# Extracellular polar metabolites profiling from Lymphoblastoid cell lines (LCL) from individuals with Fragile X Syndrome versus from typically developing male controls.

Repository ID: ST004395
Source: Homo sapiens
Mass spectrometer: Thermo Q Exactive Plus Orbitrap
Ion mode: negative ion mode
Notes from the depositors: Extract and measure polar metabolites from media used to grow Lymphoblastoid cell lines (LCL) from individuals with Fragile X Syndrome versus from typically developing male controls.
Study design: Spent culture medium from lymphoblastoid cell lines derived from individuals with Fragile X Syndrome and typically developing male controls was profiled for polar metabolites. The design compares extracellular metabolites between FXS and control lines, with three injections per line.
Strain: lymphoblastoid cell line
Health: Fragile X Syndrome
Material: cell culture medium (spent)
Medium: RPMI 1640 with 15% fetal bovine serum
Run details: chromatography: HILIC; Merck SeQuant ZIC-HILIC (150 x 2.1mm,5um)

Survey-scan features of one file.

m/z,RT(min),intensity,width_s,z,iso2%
224.068,5.28,9.9e4,4,-,-
116.024,5.30,4.4e5,4,-,-
115.019,5.30,4.1e5,17,-,-
158.046,5.30,3.2e5,13,-,-
229.084,5.30,1.9e5,7,-,-
264.101,5.30,1.4e5,4,-,-
222.016,5.30,1.4e5,4,-,-
227.069,5.30,1.1e5,4,-,-
340.203,5.30,1.0e5,4,-,-
297.123,5.30,9.6e4,4,-,-
294.179,5.32,1.1e5,4,-,-
313.166,5.32,1.0e5,4,-,-
210.949,5.35,2.4e5,11,-,-
227.104,5.35,2.4e5,4,-,-
271.095,5.35,1.6e5,4,-,-
240.100,5.35,1.4e5,4,-,-
220.083,5.35,1.3e5,6,-,-
276.039,5.35,1.3e5,9,-,-
236.094,5.35,1.3e5,4,-,-
253.121,5.35,1.0e5,4,-,-
94.003,5.37,3.9e5,4,-,-
117.019,5.37,3.1e5,6,-,-
73.028,5.37,2.8e5,10,-,-
74.023,5.37,2.5e5,18,-,-
239.059,5.37,1.1e5,4,-,-
269.249,5.37,1.0e5,4,-,-
85.998,5.39,1.7e5,14,-,-
311.999,5.39,1.5e5,10,-,-
319.598,5.39,1.2e5,14,-,-
509.147,5.39,1.2e5,10,-,-
234.099,5.39,9.7e4,4,-,-
261.223,5.39,8.8e4,4,-,-
231.100,5.39,8.6e4,4,-,-
125.034,5.42,3.4e5,17,-,-
135.055,5.42,2.8e5,4,-,-
150.030,5.42,2.4e5,23,-,-
185.082,5.42,2.3e5,23,-,-
152.045,5.42,2.0e5,16,-,-
222.063,5.42,1.6e5,4,-,-
231.943,5.42,1.2e5,7,-,-
550.053,5.42,9.1e4,4,-,-
376.857,5.42,7.0e4,4,-,-
256.120,5.42,6.3e4,4,-,-
248.007,5.44,1.0e5,7,-,-
114.055,5.44,9.0e4,7,-,-
339.927,5.44,7.3e4,9,-,-
433.017,5.44,5.4e4,4,-,-
293.100,5.44,5.4e4,4,-,-
396.976,5.44,5.3e4,10,-,-
401.899,5.44,5.0e4,13,-,-
317.102,5.45,1.6e5,10,1,55
244.897,5.46,4.4e5,10,-,-
396.087,5.46,2.9e5,10,1,-
162.913,5.46,2.3e5,10,-,-
159.918,5.46,1.1e5,6,-,-
273.076,5.46,5.2e4,13,-,-
228.205,5.46,5.0e4,4,-,-
333.092,5.49,4.4e5,16,1,3
342.598,5.49,2.1e5,20,2,-
204.017,5.49,1.8e5,13,-,-
200.057,5.49,1.5e5,16,-,-
91.021,5.49,1.5e5,9,-,-
101.023,5.49,1.2e5,11,-,-
181.036,5.49,1.1e5,9,-,-
272.883,5.49,1.0e5,13,-,-
85.028,5.49,8.8e4,7,-,-
221.104,5.49,7.2e4,4,-,-
134.893,5.51,2.6e5,17,-,-
162.078,5.51,1.1e5,6,-,-
176.071,5.51,1.0e5,6,-,-
90.922,5.51,9.5e4,9,-,-
154.086,5.51,9.1e4,6,-,-
157.086,5.51,7.5e4,9,-,-
240.870,5.51,5.1e4,10,-,-
131.083,5.54,1.2e5,10,-,-
185.154,5.54,9.3e4,11,-,-
89.039,5.54,6.7e4,6,-,-
267.110,5.54,5.0e4,13,-,-
364.038,5.54,6.2e4,6,-,-
515.063,5.54,4.7e4,6,-,-
171.138,5.56,2.4e5,18,-,-
87.044,5.56,1.9e5,119,-,-
135.970,5.56,1.0e5,9,-,-
339.095,5.56,9.7e4,4,-,-
289.102,5.56,8.8e4,16,-,-
110.999,5.56,8.1e4,7,-,-
89.034,5.56,7.6e4,9,-,-
320.099,5.56,6.2e4,9,-,-
161.046,5.58,3.3e5,10,-,-
97.039,5.58,3.3e5,16,-,-
135.030,5.58,3.2e5,4,-,-
133.039,5.58,3.1e5,17,-,-
96.055,5.58,3.0e5,7,-,-
161.082,5.58,2.9e5,7,-,-
188.057,5.58,2.6e5,9,-,-
123.019,5.58,2.5e5,6,-,-
174.077,5.58,2.4e5,14,-,-
76.003,5.58,2.4e5,7,-,-
146.054,5.58,2.3e5,9,-,-
212.094,5.58,2.2e5,4,-,-
174.066,5.58,2.1e5,14,-,-
178.061,5.58,2.1e5,6,-,-
229.084,5.58,1.8e5,5,-,-
165.077,5.58,1.8e5,10,-,-
199.170,5.58,1.8e5,18,-,-
201.089,5.58,1.8e5,7,-,-
199.073,5.58,1.7e5,6,-,-
155.035,5.58,1.6e5,7,-,-
135.019,5.58,1.5e5,7,-,-
116.034,5.58,1.4e5,13,-,-
257.116,5.58,1.3e5,3,-,-
213.078,5.58,1.2e5,7,-,-
218.104,5.58,1.1e5,7,-,-
230.068,5.58,1.1e5,6,-,-
246.100,5.58,1.1e5,6,-,-
249.089,5.58,1.0e5,4,-,-
240.100,5.58,9.1e4,4,-,-
256.084,5.58,8.6e4,4,-,-
276.100,5.58,8.4e4,4,-,-
226.109,5.58,8.3e4,4,-,-
271.095,5.58,8.0e4,4,-,-
227.093,5.58,7.9e4,4,-,-
254.105,5.58,7.7e4,4,-,-
250.085,5.58,7.7e4,4,-,-
254.116,5.58,7.6e4,4,-,-
231.100,5.58,7.6e4,4,-,-
241.120,5.58,7.2e4,4,-,-
270.111,5.58,6.6e4,4,-,-
256.095,5.58,6.6e4,4,-,-
221.104,5.58,6.1e4,4,-,-
280.095,5.58,5.9e4,4,-,-
235.170,5.58,5.5e4,4,-,-
248.115,5.58,5.3e4,4,-,-
239.059,5.58,5.2e4,4,-,-
269.079,5.58,4.8e4,4,-,-
221.067,5.58,4.7e4,6,-,-
217.083,5.61,4.0e5,20,-,-
86.023,5.61,3.9e5,127,-,-
201.077,5.61,2.1e5,6,-,-
164.082,5.61,1.9e5,13,-,-
156.056,5.61,1.8e5,16,-,-
199.062,5.61,1.1e5,6,-,-
105.988,5.61,1.0e5,9,-,-
559.115,5.61,6.2e4,17,-,-
351.903,5.61,5.4e4,4,-,-
340.001,5.61,5.3e4,3,-,-
259.095,5.61,5.2e4,4,-,-
308.998,5.61,4.6e4,4,-,-
100.932,5.63,4.4e5,10,-,-
128.044,5.63,3.6e5,4,-,-
101.060,5.63,2.5e5,119,-,-
155.009,5.63,2.4e5,8,-,-
99.924,5.63,2.2e5,7,-,-
581.109,5.63,2.0e5,14,-,-
84.008,5.63,2.0e5,21,-,-
95.979,5.63,2.0e5,14,-,-
133.059,5.63,1.7e5,11,-,-
88.039,5.63,1.3e5,13,-,-
431.088,5.63,1.0e5,17,1,-
281.116,5.63,8.4e4,4,-,-
245.111,5.63,8.2e4,14,-,-
509.647,5.63,7.7e4,7,-,-
280.132,5.63,6.4e4,7,-,-
349.902,5.63,6.1e4,4,-,-
378.985,5.63,5.9e4,7,-,-
226.830,5.64,1.2e5,14,-,-
119.034,5.65,2.5e5,13,-,-
183.970,5.65,2.2e5,17,-,-
339.123,5.65,1.8e5,14,1,-
238.128,5.65,9.2e4,4,-,-
327.997,5.65,8.8e4,4,-,-
314.993,5.65,6.9e4,7,-,-
229.964,5.68,3.6e5,17,-,-
312.998,5.68,1.5e5,11,-,-
259.082,5.68,7.1e4,4,-,-
271.228,5.68,6.2e4,4,-,-
617.099,5.68,6.2e4,16,-,-
285.111,5.68,5.9e4,4,-,-
430.084,5.70,3.9e5,21,-,-
317.045,5.70,3.2e5,14,1,5
265.148,5.70,2.3e5,12,-,-
181.954,5.70,2.2e5,23,-,-
241.083,5.70,1.9e5,4,-,-
206.012,5.70,1.6e5,13,-,-
408.090,5.70,1.4e5,14,1,12
244.084,5.70,1.1e5,4,-,-
269.116,5.70,1.1e5,4,-,-
231.088,5.70,1.1e5,4,-,-
210.949,5.70,8.8e4,7,-,-
245.945,5.70,8.1e4,7,-,-
227.068,5.70,7.9e4,4,1,-
274.095,5.70,7.9e4,4,-,-
268.095,5.70,7.9e4,4,-,-
253.120,5.70,7.8e4,4,-,-
263.105,5.70,7.0e4,4,-,-
241.108,5.70,6.7e4,4,-,-
267.074,5.73,2.7e5,10,1,-
297.153,5.73,2.5e5,8,-,-
132.090,5.73,2.0e5,14,-,-
252.100,5.73,1.4e5,6,-,-
238.085,5.73,7.9e4,4,-,-
232.119,5.73,7.1e4,3,-,-
280.063,5.75,3.9e5,18,-,-
258.081,5.75,3.6e5,13,-,-
466.074,5.75,2.1e5,7,-,-
295.034,5.75,1.3e5,14,1,-
230.985,5.75,6.6e4,4,-,-
315.050,5.75,2.9e5,16,-,-
111.055,5.77,3.3e5,18,-,-
160.062,5.77,2.5e5,6,-,-
220.101,5.77,1.9e5,18,-,-
171.102,5.77,1.7e5,40,-,-
205.159,5.77,1.7e5,105,-,-
204.017,5.77,1.6e5,7,-,-
113.034,5.77,1.6e5,36,-,-
227.105,5.77,1.6e5,4,-,-
317.102,5.77,1.1e5,8,-,-
227.068,5.77,9.8e4,6,-,-
339.095,5.77,8.7e4,4,-,-
291.111,5.77,8.4e4,6,-,-
248.008,5.77,8.3e4,7,-,-
294.111,5.77,7.5e4,7,-,-
227.948,5.77,7.4e4,6,-,-
228.205,5.77,6.8e4,4,-,-
490.148,5.77,6.7e4,4,-,-
265.095,5.77,6.1e4,4,-,-
221.068,5.77,5.6e4,4,-,-
322.116,5.77,5.4e4,4,-,-
229.084,5.78,1.5e5,5,-,-
146.071,5.80,4.5e5,40,-,-
89.020,5.80,3.3e5,7,-,-
165.076,5.80,3.3e5,11,-,-
196.062,5.80,3.1e5,8,-,-
89.014,5.80,2.0e5,7,-,-
84.044,5.80,1.9e5,18,-,-
191.093,5.80,1.9e5,4,-,-
151.050,5.80,1.7e5,17,-,-
89.019,5.80,1.7e5,4,-,-
89.050,5.80,1.7e5,28,-,-
222.078,5.80,1.5e5,4,-,-
232.084,5.80,1.4e5,4,-,-
235.074,5.80,1.1e5,4,-,-
264.100,5.80,9.6e4,4,-,-
226.969,5.80,9.2e4,4,-,-
269.050,5.80,8.1e4,4,-,-
235.083,5.80,8.0e4,4,-,-
240.108,5.80,7.7e4,4,-,-
242.069,5.80,7.2e4,4,-,-
250.084,5.80,7.0e4,4,-,-
280.132,5.80,7.0e4,4,-,-
256.120,5.80,6.9e4,4,-,-
241.072,5.80,6.6e4,4,-,-
254.105,5.80,6.3e4,4,-,-
276.100,5.80,6.0e4,4,-,-
333.040,5.80,5.7e4,4,-,-
362.120,5.80,5.4e4,10,-,-
262.084,5.80,5.1e4,6,-,-
284.127,5.80,4.6e4,4,-,-
96.008,5.82,3.9e5,34,-,-
82.953,5.82,1.2e5,6,-,-
248.582,5.82,9.6e4,4,-,-
110.999,5.82,9.5e4,7,-,-
294.120,5.82,7.4e4,12,-,-
257.240,5.82,5.4e4,7,-,-
283.069,5.82,1.8e5,16,-,-
89.027,5.84,2.4e5,4,-,-
228.964,5.84,2.3e5,7,-,-
335.059,5.84,5.3e4,10,-,-
245.115,5.84,5.3e4,7,-,-
278.125,5.84,4.8e4,7,-,-
335.002,5.85,6.4e4,8,-,-
116.070,5.87,3.6e5,16,-,-
333.006,5.87,1.2e5,10,-,-
267.953,5.87,6.6e4,24,-,-
339.095,5.87,5.4e4,3,-,-
310.097,5.87,5.2e4,13,-,-
318.100,5.87,5.0e4,6,-,-
100.039,5.89,2.3e5,26,-,-
302.001,5.89,2.1e5,12,-,-
150.038,5.89,1.4e5,11,-,-
295.055,5.89,1.3e5,10,1,-
226.952,5.89,1.3e5,9,-,-
127.022,5.89,9.5e4,9,-,-
243.955,5.89,9.3e4,4,-,-
185.056,5.89,7.4e4,10,-,-
112.014,5.89,5.9e4,9,-,-
159.893,5.89,5.6e4,7,-,-
301.042,5.91,8.1e4,8,-,-
144.044,5.91,5.3e4,6,-,-
354.107,5.92,8.5e4,7,1,-
89.020,5.94,3.3e5,6,-,-
239.059,5.94,2.4e5,14,1,4
117.020,5.94,1.5e5,6,-,-
299.068,5.94,1.0e5,6,1,-
176.071,5.94,7.7e4,88,-,-
213.185,5.94,6.2e4,37,-,-
116.049,5.94,6.0e4,9,-,-
229.008,5.94,2.0e5,9,-,-
176.001,5.96,1.8e5,13,-,-
274.074,5.97,6.5e4,9,-,-
225.064,5.98,1.6e5,10,1,-
100.984,5.98,9.4e4,85,-,-
158.060,5.98,6.0e4,14,-,-
277.013,5.98,5.8e4,13,-,-
231.023,5.98,5.1e4,10,-,-
319.077,5.98,5.0e4,6,-,-
265.057,5.98,4.8e4,10,-,-
233.021,5.99,8.3e4,10,-,-
210.078,6.01,4.0e5,11,-,-
161.046,6.01,3.5e5,24,-,-
116.024,6.01,3.5e5,13,-,-
119.024,6.01,3.3e5,23,-,-
183.067,6.01,2.9e5,11,-,-
117.020,6.01,2.9e5,6,-,-
158.046,6.01,2.9e5,20,-,-
225.089,6.01,2.8e5,13,1,-
185.082,6.01,2.8e5,17,-,-
214.073,6.01,2.7e5,16,-,-
135.055,6.01,2.7e5,11,-,-
190.073,6.01,2.7e5,22,-,-
200.093,6.01,2.3e5,33,-,-
174.066,6.01,2.1e5,19,-,-
203.093,6.01,2.0e5,19,-,-
188.057,6.01,2.0e5,17,-,-
119.060,6.01,2.0e5,30,-,-
123.019,6.01,2.0e5,27,-,-
135.067,6.01,1.9e5,16,-,-
199.073,6.01,1.9e5,11,-,-
133.059,6.01,1.9e5,27,-,-
143.035,6.01,1.8e5,6,-,-
155.035,6.01,1.8e5,17,-,-
146.054,6.01,1.7e5,19,-,-
147.030,6.01,1.7e5,21,-,-
211.073,6.01,1.7e5,17,-,-
127.050,6.01,1.5e5,19,-,-
188.093,6.01,1.5e5,11,-,-
185.046,6.01,1.5e5,16,-,-
182.046,6.01,1.4e5,23,-,-
223.073,6.01,1.4e5,6,-,-
176.082,6.01,1.4e5,14,-,-
199.062,6.01,1.3e5,14,-,-
151.061,6.01,1.3e5,11,-,-
148.062,6.01,1.3e5,27,-,-
94.028,6.01,1.3e5,31,-,-
158.035,6.01,1.3e5,26,-,-
203.057,6.01,1.3e5,13,-,-
176.046,6.01,1.3e5,19,-,-
172.051,6.01,1.2e5,11,-,-
193.072,6.01,1.2e5,17,-,-
205.072,6.01,1.2e5,26,-,-
162.030,6.01,1.2e5,20,-,-
174.016,6.01,1.1e5,14,-,-
170.046,6.01,1.1e5,17,-,-
137.046,6.01,1.1e5,16,-,-
197.083,6.01,1.0e5,12,-,-
115.029,6.01,1.0e5,17,-,-
201.089,6.01,1.0e5,11,-,-
218.104,6.01,1.0e5,29,-,-
220.083,6.01,9.9e4,3,-,-
144.019,6.01,9.7e4,12,-,-
149.054,6.01,9.6e4,6,-,-
95.060,6.01,9.6e4,24,-,-
180.077,6.01,9.4e4,16,-,-
139.014,6.01,9.3e4,10,-,-
245.971,6.01,8.9e4,13,-,-
187.072,6.01,8.7e4,19,-,-
108.032,6.01,8.7e4,22,-,-
154.086,6.01,8.7e4,37,-,-
122.071,6.01,8.6e4,17,-,-
212.057,6.01,8.5e4,17,-,-
93.044,6.01,8.3e4,19,-,-
187.081,6.01,7.9e4,14,-,-
214.109,6.01,7.7e4,6,-,-
188.082,6.01,7.4e4,9,-,-
92.032,6.01,7.3e4,27,-,-
136.014,6.01,7.0e4,19,-,-
235.073,6.01,7.0e4,4,-,-
100.003,6.01,6.7e4,23,-,-
97.003,6.01,6.7e4,7,-,-
137.071,6.01,6.7e4,10,-,-
134.912,6.01,6.6e4,49,-,-
160.070,6.01,6.6e4,6,-,-
174.041,6.01,6.3e4,9,-,-
231.088,6.01,6.0e4,4,-,-
189.088,6.01,5.9e4,11,-,-
249.078,6.01,5.9e4,11,-,-
199.098,6.01,5.7e4,13,-,-
205.108,6.01,5.7e4,16,-,-
241.120,6.01,5.7e4,7,-,-
265.084,6.01,5.4e4,6,-,-
176.065,6.01,5.2e4,6,-,-
224.057,6.01,4.8e4,4,-,-
236.094,6.01,4.7e4,6,-,-
137.035,6.03,3.1e5,54,-,-
97.039,6.03,2.1e5,33,-,-
111.055,6.03,2.0e5,56,-,-
116.034,6.03,1.5e5,17,-,-
99.007,6.03,1.4e5,17,-,-
135.019,6.03,1.3e5,19,-,-
76.003,6.03,1.2e5,22,-,-
